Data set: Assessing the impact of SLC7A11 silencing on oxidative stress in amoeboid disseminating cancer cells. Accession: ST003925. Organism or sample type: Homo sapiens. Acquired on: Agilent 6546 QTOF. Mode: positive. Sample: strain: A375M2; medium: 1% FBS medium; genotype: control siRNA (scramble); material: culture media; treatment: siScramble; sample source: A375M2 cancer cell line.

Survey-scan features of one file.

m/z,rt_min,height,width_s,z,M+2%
1019.603,19.80,1.5e4,7,1,-
526.273,19.80,1.3e4,6,1,-
225.110,19.80,9.3e3,6,-,-
565.293,19.80,6.0e3,6,-,-
467.223,19.82,7.4e3,5,-,-
565.229,19.83,9.9e3,8,1,-
366.137,19.83,5.9e3,12,-,-
519.410,19.85,1.3e4,5,-,-
669.413,19.85,1.1e4,7,-,-
593.290,19.87,1.2e4,5,1,-
480.401,19.87,8.6e3,5,-,-
421.229,19.88,4.1e4,5,-,-
625.388,19.88,1.5e4,5,-,-
597.234,19.90,4.3e4,5,1,12
475.227,19.90,2.3e4,6,-,-
445.253,19.90,9.5e3,6,-,-
625.409,19.90,6.1e3,5,-,-
529.425,19.92,1.2e4,5,-,-
